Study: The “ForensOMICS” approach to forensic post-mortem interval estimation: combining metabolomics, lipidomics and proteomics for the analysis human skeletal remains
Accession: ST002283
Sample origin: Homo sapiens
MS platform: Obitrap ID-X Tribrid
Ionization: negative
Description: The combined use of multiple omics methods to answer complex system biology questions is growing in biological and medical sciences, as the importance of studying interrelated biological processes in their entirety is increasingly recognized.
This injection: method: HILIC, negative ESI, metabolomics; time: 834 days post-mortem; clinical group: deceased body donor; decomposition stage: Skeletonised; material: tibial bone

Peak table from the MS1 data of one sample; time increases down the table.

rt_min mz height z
7.88 903.439 2.5e4 -
7.89 789.610 7.0e4 1
7.89 635.571 5.0e4 1
7.89 667.448 4.8e4 -
7.89 755.351 3.9e4 -
7.90 705.532 3.4e4 -
7.91 924.650 3.0e4 -
7.92 640.552 7.0e4 -
7.92 709.361 5.7e4 -
7.93 630.521 4.3e4 1
7.93 640.433 2.6e4 1
7.93 692.851 2.4e4 -
7.94 531.440 4.7e4 1
7.96 841.641 3.2e4 1
7.96 704.808 2.6e4 -
7.97 603.482 3.9e4 -
7.97 658.365 2.5e4 -
7.98 898.749 4.7e4 1
7.98 566.901 4.3e4 -
7.98 636.822 3.5e4 2
7.99 661.552 4.8e4 1
7.99 846.414 2.7e4 -
7.99 688.571 2.7e4 -
8.00 596.524 1.3e5 1
8.00 586.495 7.0e4 -
8.00 614.534 3.4e4 -
8.01 471.382 7.0e4 1
8.01 412.121 6.1e4 1
8.01 710.501 2.5e4 -
8.01 693.460 2.4e4 -
8.02 818.589 1.2e5 1
8.02 609.507 8.6e4 1
8.02 607.455 6.2e4 -
8.02 893.609 3.7e4 -
8.02 597.426 3.1e4 -
8.03 623.535 4.7e4 -
8.03 675.531 3.6e4 -
8.03 827.586 3.4e4 -
8.03 835.552 3.2e4 -
8.03 801.570 2.6e4 -
8.04 652.511 1.0e5 1
8.04 633.342 5.8e4 -
8.04 650.367 5.6e4 -
8.04 571.495 4.6e4 -
8.04 881.541 4.4e4 1
8.04 773.376 4.4e4 -
8.04 697.408 3.1e4 -
8.04 695.501 3.0e4 1
8.04 685.559 3.0e4 -
8.04 710.363 2.9e4 -
8.04 565.509 2.5e4 -
8.05 886.750 9.6e4 1
8.05 581.524 7.9e4 1
8.05 570.337 4.2e4 -
8.05 654.565 2.6e4 -
8.06 591.461 1.3e5 1
8.06 608.452 8.2e4 1
8.06 845.415 5.4e4 -
8.06 686.833 2.7e4 -
8.06 598.515 2.5e4 -
8.07 705.438 8.3e4 1
8.08 856.604 3.2e4 -
8.08 678.361 2.9e4 -
8.08 430.858 2.8e4 -
8.08 879.552 2.5e4 -
8.09 628.550 1.2e5 1
8.09 618.521 8.1e4 1
8.09 645.539 3.9e4 -
8.09 589.518 2.8e4 -
8.09 494.834 2.6e4 -
8.09 512.877 2.6e4 -
8.10 599.327 2.8e4 -
8.10 665.579 2.6e4 -
8.11 572.479 2.9e4 -
8.13 1190.275 7.5e4 1
8.13 498.914 5.5e4 -
8.13 1194.274 3.4e4 -
8.13 488.889 3.2e4 -
8.13 714.840 3.2e4 -
8.13 723.407 2.9e4 -
8.14 1163.257 1.1e5 1
8.15 1165.256 1.3e5 1
8.15 664.511 5.3e4 1
8.15 561.346 3.0e4 -
8.15 444.889 2.9e4 -
8.16 1193.274 5.3e4 -
8.16 598.853 2.7e4 -
8.17 710.500 1.3e5 1
8.17 730.537 5.7e4 1
8.17 463.894 2.6e4 -
8.17 468.895 2.5e4 -
8.18 756.549 6.4e4 1
8.18 616.505 3.5e4 -
8.18 821.623 2.9e4 -
8.18 491.399 2.9e4 -
8.18 635.534 2.7e4 -
8.18 611.543 2.5e4 -
8.18 899.638 2.5e4 -
8.19 601.514 6.0e4 -
8.19 631.345 5.2e4 -
8.19 626.534 5.0e4 1
8.19 640.550 3.4e4 -
8.19 903.594 2.9e4 -
8.19 630.521 2.4e4 -
8.20 886.460 4.2e4 -
8.20 962.673 3.5e4 1
8.20 733.581 3.3e4 -
8.20 600.510 2.8e4 -
8.20 406.305 2.7e4 -
8.21 798.423 5.6e4 1
8.21 698.500 3.4e4 -
8.22 574.495 1.2e5 1
8.22 523.508 1.2e5 1
8.22 609.344 1.1e5 1
8.22 549.523 7.1e4 1
8.22 959.336 6.9e4 1
8.22 610.539 4.2e4 -
8.23 599.317 9.4e4 1
8.23 1014.705 3.7e4 1
8.23 769.447 2.4e4 -
8.24 781.578 6.4e4 1
8.25 771.552 2.8e4 1
8.25 806.586 2.5e4 -
8.25 458.877 2.4e4 -
8.26 632.347 2.5e4 -
8.27 737.591 6.6e4 1
8.27 747.427 5.8e4 -
8.27 752.409 4.0e4 -
8.27 583.213 2.6e4 -
8.27 965.615 2.4e4 -
8.28 832.604 9.1e4 1
8.28 988.690 3.3e4 1
8.28 622.539 3.2e4 -
8.29 589.445 3.1e4 -
8.29 933.582 2.5e4 -
8.29 939.600 3.7e4 1
8.29 775.573 3.6e4 1
8.30 763.607 8.2e4 1
8.32 793.597 2.7e4 1
8.32 1059.617 2.6e4 -
8.33 991.632 7.6e4 1
8.33 985.613 3.6e4 1
8.33 870.755 2.7e4 -
8.33 575.539 4.9e4 1
8.33 845.629 4.6e4 1
8.33 795.632 3.0e4 -
8.34 722.406 5.6e4 -
8.34 1053.600 2.5e4 -
8.35 701.591 6.1e4 1
8.37 965.615 4.0e4 1
8.37 618.520 3.2e4 -
8.38 897.628 1.1e5 1
8.38 914.608 2.6e4 -
8.39 737.591 6.1e4 -
8.39 858.618 5.3e4 -
8.39 628.550 4.7e4 -
8.39 543.439 3.3e4 -
8.39 790.476 3.2e4 -
8.39 894.650 2.7e4 -
8.39 631.600 2.5e4 -
8.40 390.873 2.5e4 -
8.41 720.408 1.1e5 -
8.41 797.398 4.4e4 -
8.41 930.612 2.5e4 -
8.42 763.607 1.1e5 1
8.42 733.610 6.0e4 1
8.42 809.615 3.0e4 -
8.42 589.515 2.5e4 -
8.42 760.626 2.4e4 -
8.43 811.625 3.7e4 -
8.43 363.941 2.4e4 -
8.44 622.854 2.5e4 -
8.45 598.539 6.5e4 1
8.45 691.597 6.2e4 1
8.45 588.510 4.9e4 -
8.45 376.902 3.6e4 -
8.45 534.282 3.0e4 -
8.45 739.622 3.0e4 -
8.46 789.622 9.8e4 1
8.46 757.617 5.7e4 1
8.46 747.593 2.8e4 -
8.48 721.410 6.1e4 -
8.48 887.461 3.7e4 -
8.48 857.556 3.0e4 -
8.48 909.677 2.9e4 -
8.48 612.591 2.8e4 -
8.50 1034.732 3.3e4 1
8.51 651.602 9.1e4 1
8.51 641.574 6.8e4 1
8.51 661.524 5.3e4 -
8.51 760.571 2.9e4 -
8.51 618.846 2.8e4 -
8.51 844.632 2.8e4 -
8.51 531.881 2.4e4 -
8.52 733.552 8.3e4 -
8.52 862.659 7.4e4 1
8.52 926.781 6.1e4 1
8.52 668.592 5.1e4 1
8.53 800.622 6.5e4 -
8.53 568.834 3.9e4 -
